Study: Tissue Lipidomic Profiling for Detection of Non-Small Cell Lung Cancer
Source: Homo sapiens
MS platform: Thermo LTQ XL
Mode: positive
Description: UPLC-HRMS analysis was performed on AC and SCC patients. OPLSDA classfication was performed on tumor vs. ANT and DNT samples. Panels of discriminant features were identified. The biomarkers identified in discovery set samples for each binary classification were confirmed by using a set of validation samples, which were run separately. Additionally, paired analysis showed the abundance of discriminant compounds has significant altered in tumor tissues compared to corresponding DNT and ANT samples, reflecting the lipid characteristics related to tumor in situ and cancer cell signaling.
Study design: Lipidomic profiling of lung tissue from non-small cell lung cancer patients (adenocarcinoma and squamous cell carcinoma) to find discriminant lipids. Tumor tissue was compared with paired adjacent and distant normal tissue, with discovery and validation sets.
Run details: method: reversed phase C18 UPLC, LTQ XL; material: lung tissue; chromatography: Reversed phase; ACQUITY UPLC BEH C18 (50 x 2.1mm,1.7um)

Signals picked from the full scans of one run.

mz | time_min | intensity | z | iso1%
554.5518 | 13.95 | 7.8e3 | 1 | 41
900.6865 | 13.96 | 7.9e4 | 1 | 54
237.0924 | 13.96 | 5.3e4 | - | -
651.5339 | 13.96 | 2.2e4 | 1 | 37
830.6490 | 13.96 | 2.1e4 | - | -
830.6069 | 13.96 | 1.8e4 | 1 | 67
791.5642 | 13.96 | 1.4e4 | - | -
848.6177 | 13.96 | 1.2e4 | - | -
625.5180 | 13.96 | 1.2e4 | 1 | 51
629.5515 | 13.96 | 1.1e4 | 1 | 59
884.6238 | 13.96 | 7.5e3 | 1 | 52
675.6775 | 13.98 | 7.5e3 | - | -
798.6031 | 14.01 | 4.9e4 | - | -
672.5941 | 14.01 | 2.9e4 | 1 | 40
756.5927 | 14.01 | 9.5e3 | - | -
251.1444 | 14.01 | 8.3e3 | - | -
620.5984 | 14.03 | 1.5e4 | 1 | 37
670.6148 | 14.03 | 1.3e4 | 1 | 65
783.6553 | 14.03 | 9.8e3 | 1 | 25
714.6052 | 14.05 | 2.8e4 | 1 | 55
748.6229 | 14.06 | 1.6e4 | - | -
605.5325 | 14.06 | 8.7e3 | - | -
806.6076 | 14.08 | 3.5e4 | 1 | 60
804.5919 | 14.08 | 2.9e4 | 1 | 44
802.5739 | 14.08 | 2.7e4 | - | -
780.5570 | 14.08 | 2.2e4 | 1 | 56
774.6275 | 14.08 | 1.7e4 | - | -
759.5748 | 14.08 | 1.3e4 | - | -
612.5926 | 14.08 | 8.4e3 | - | -
821.6514 | 14.08 | 7.6e3 | - | -
781.5583 | 14.10 | 7.7e3 | - | -
580.5677 | 14.11 | 4.6e4 | 1 | 33
892.6801 | 14.11 | 3.2e4 | 1 | 55
1267.8265 | 14.11 | 1.5e4 | 1 | 65
197.2297 | 14.11 | 1.1e4 | - | -
781.6218 | 14.11 | 1.0e4 | - | -
799.6977 | 14.11 | 8.6e3 | 1 | 41
632.5995 | 14.14 | 5.1e4 | 1 | 34
878.6640 | 14.14 | 1.1e4 | 1 | 61
803.5765 | 14.14 | 9.9e3 | - | -
1359.8520 | 14.16 | 4.0e4 | 1 | 74
664.6249 | 14.16 | 3.0e4 | 1 | 36
780.5381 | 14.16 | 1.0e4 | - | -
894.6221 | 14.16 | 7.3e3 | - | -
798.6386 | 14.18 | 3.0e4 | 1 | 43
606.5832 | 14.18 | 8.5e3 | - | -
990.7463 | 14.19 | 1.1e4 | 1 | 72
683.5026 | 14.21 | 3.4e4 | 1 | 52
846.6148 | 14.21 | 1.8e4 | - | -
828.6490 | 14.21 | 1.8e4 | 1 | 55
1312.0670 | 14.21 | 1.0e4 | 1 | 95
693.5439 | 14.21 | 8.1e3 | - | -
825.6855 | 14.23 | 1.0e5 | 1 | 49
1236.0365 | 14.23 | 2.9e4 | 1 | 106
197.2317 | 14.23 | 2.5e4 | - | -
850.6470 | 14.23 | 2.4e4 | - | -
662.5328 | 14.23 | 9.2e3 | - | -
1307.1110 | 14.23 | 8.3e3 | 1 | 66
662.5079 | 14.23 | 7.8e3 | - | -
1361.8227 | 14.23 | 7.8e3 | 1 | 115
1160.0049 | 14.24 | 3.4e4 | 1 | 92
1155.0502 | 14.24 | 2.4e4 | 1 | 80
872.6499 | 14.24 | 1.3e4 | 1 | 46
663.5513 | 14.24 | 1.2e4 | - | -
1231.0820 | 14.24 | 1.2e4 | 1 | 78
869.6112 | 14.24 | 1.1e4 | - | -
645.5476 | 14.24 | 1.0e4 | 1 | 54
805.6817 | 14.26 | 8.8e4 | 1 | 41
774.6723 | 14.26 | 2.1e4 | 1 | 29
1263.0560 | 14.26 | 1.9e4 | - | -
639.4797 | 14.26 | 7.7e3 | - | -
591.4975 | 14.27 | 7.6e4 | 1 | 29
748.6522 | 14.27 | 2.6e4 | - | -
669.5344 | 14.27 | 1.6e4 | 1 | 20
596.5629 | 14.27 | 1.1e4 | - | -
607.4712 | 14.27 | 8.9e3 | 1 | 37
748.5778 | 14.27 | 7.9e3 | - | -
551.5041 | 14.27 | 7.6e3 | 1 | 42
662.6190 | 14.29 | 1.1e4 | 1 | 47
612.5841 | 14.29 | 8.7e3 | - | -
827.6618 | 14.31 | 1.5e4 | - | -
595.5287 | 14.31 | 8.5e3 | - | -
1186.0211 | 14.32 | 7.5e4 | 1 | 73
1328.8814 | 14.32 | 7.3e4 | 1 | 71
1212.0369 | 14.32 | 6.2e4 | 1 | 85
1181.0659 | 14.32 | 5.7e4 | 1 | 81
1207.0813 | 14.32 | 3.9e4 | 1 | 100
1262.0534 | 14.32 | 2.2e4 | - | -
633.4869 | 14.32 | 2.2e4 | 1 | 26
868.6073 | 14.32 | 2.1e4 | - | -
820.5987 | 14.32 | 2.1e4 | - | -
1299.8532 | 14.32 | 2.0e4 | 1 | 53
770.6053 | 14.32 | 1.9e4 | - | -
1148.3280 | 14.32 | 1.8e4 | 1 | 68
1233.0980 | 14.32 | 1.7e4 | 1 | 83
844.6889 | 14.32 | 1.6e4 | 1 | 52
1147.3292 | 14.32 | 1.5e4 | - | -
1257.0961 | 14.32 | 1.3e4 | 1 | 106
1146.3294 | 14.32 | 1.2e4 | - | -
916.6792 | 14.32 | 1.0e4 | 1 | 53
